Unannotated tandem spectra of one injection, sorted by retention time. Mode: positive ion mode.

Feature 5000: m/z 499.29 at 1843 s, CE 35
```
481.29  10
410.23  34
384.62  3
382.17  4
357.23  19
286.19  100
268.01  2
196.91  16
169.13  3
```

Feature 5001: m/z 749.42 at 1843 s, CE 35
```
732.49  8
730.81  7
728.18  25
700.98  13
700.38  23
646.47  8
640.65  12
616.48  11
499.27  100
286.01  9
```

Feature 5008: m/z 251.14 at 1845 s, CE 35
```
234.05  100
192.07  8
163.01  7
114.87  3
113.93  6
88.91  12
71.86  3
```

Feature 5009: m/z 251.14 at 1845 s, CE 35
```
235.03  100
193.11  6
164.01  5
162.95  2
114.95  4
113.90  4
89.93  4
88.89  7
```

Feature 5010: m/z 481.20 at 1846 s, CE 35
```
319.18  100
284.11  3
277.17  6
```

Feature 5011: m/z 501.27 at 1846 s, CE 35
```
492.98  63
489.78  60
484.51  53
464.33  81
443.65  46
430.73  43
426.76  34
410.88  35
252.16  100
251.13  91
```

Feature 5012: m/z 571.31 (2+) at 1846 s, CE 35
```
994.52  2
942.52  5
941.43  12
774.55  3
773.38  13
562.33  9
497.83  2
471.38  100
387.42  5
369.18  2
```

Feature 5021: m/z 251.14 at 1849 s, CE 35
```
235.01  100
193.00  7
164.04  5
114.98  4
113.92  3
89.88  5
88.91  8
```

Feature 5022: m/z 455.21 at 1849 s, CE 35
```
438.24  39
420.24  45
419.24  100
360.21  70
359.23  53
318.24  32
317.28  33
293.22  88
276.11  57
251.14  46
```

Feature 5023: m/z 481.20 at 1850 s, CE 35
```
319.13  100
284.12  3
277.18  5
```

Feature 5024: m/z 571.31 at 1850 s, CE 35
```
562.52  12
497.90  3
471.36  100
387.83  2
387.22  4
369.29  3
```

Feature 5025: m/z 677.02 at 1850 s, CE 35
```
667.22  37
661.97  46
658.27  100
655.03  70
628.46  66
613.13  49
546.23  31
482.31  52
466.26  32
420.09  33
```

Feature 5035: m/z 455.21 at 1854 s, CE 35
```
438.23  39
420.19  100
419.24  46
361.14  60
360.18  73
318.18  42
294.19  53
293.20  59
277.12  42
276.10  39
```

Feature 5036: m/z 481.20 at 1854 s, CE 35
```
319.17  100
284.19  3
277.18  5
```

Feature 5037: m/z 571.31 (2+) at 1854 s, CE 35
```
994.42  2
942.43  4
941.40  11
895.26  2
774.49  3
773.40  16
562.57  10
471.35  100
387.19  4
369.23  3
```

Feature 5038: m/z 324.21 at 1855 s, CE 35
```
279.15  5
268.11  100
212.13  4
```

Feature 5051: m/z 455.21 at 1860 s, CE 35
```
438.21  54
420.26  100
419.22  55
361.21  53
360.19  89
318.15  45
294.16  56
293.16  68
276.11  42
251.14  41
```

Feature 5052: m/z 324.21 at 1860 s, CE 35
```
279.16  6
268.10  100
212.04  4
```

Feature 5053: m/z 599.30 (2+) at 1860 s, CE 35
```
1033.66  26
1032.45  49
961.61  44
900.52  28
704.34  100
605.39  17
575.17  60
486.25  27
476.13  97
450.77  53
```

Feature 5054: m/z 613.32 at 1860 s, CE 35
```
604.25  9
595.39  31
577.25  9
466.24  35
415.23  76
344.26  100
298.35  8
268.05  9
247.28  7
197.07  12
```

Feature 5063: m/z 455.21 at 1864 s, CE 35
```
438.23  55
420.25  100
419.27  43
361.18  54
360.24  86
318.15  38
294.15  67
293.12  54
277.11  37
251.10  38
```

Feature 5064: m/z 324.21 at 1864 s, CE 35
```
279.09  7
268.11  100
212.06  3
```

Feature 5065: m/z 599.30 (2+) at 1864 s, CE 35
```
1033.58  30
1032.43  51
961.48  38
705.36  17
704.30  100
575.12  37
486.31  25
476.26  82
450.89  58
448.16  19
```

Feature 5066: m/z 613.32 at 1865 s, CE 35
```
603.79  6
595.26  19
581.12  6
466.25  28
415.30  57
355.25  9
344.26  100
268.20  11
247.07  8
196.97  11
```

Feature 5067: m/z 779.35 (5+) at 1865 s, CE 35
```
951.82  20
946.42  24
945.63  45
942.11  40
941.09  21
921.37  33
917.62  100
913.03  38
765.33  48
761.71  51
```

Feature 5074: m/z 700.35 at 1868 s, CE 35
```
682.31  27
664.38  2
553.26  7
535.33  5
517.22  2
512.22  100
344.17  32
```

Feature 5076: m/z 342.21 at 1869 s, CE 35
```
335.36  6
332.84  6
326.42  3
324.28  7
313.68  3
298.56  6
296.95  5
156.00  3
135.03  100
117.01  3
```

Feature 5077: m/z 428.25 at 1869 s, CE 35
```
410.20  6
402.26  7
369.11  7
286.18  19
215.05  100
135.94  2
```

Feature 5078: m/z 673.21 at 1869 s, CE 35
```
661.33  40
656.20  57
655.14  56
640.03  100
638.45  53
625.53  58
541.37  63
500.24  61
490.82  63
213.41  51
```

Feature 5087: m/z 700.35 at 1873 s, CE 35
```
682.33  24
553.28  7
535.31  6
517.35  2
512.22  100
365.24  2
344.24  30
```

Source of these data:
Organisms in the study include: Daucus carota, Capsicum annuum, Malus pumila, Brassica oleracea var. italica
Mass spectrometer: LTQ-FT (Thermo Fisher Scientific)
Sample: tissue: fruit; organism: Capsicum annuum; isolate: KDRI2022_SE62_KP008
Dataset: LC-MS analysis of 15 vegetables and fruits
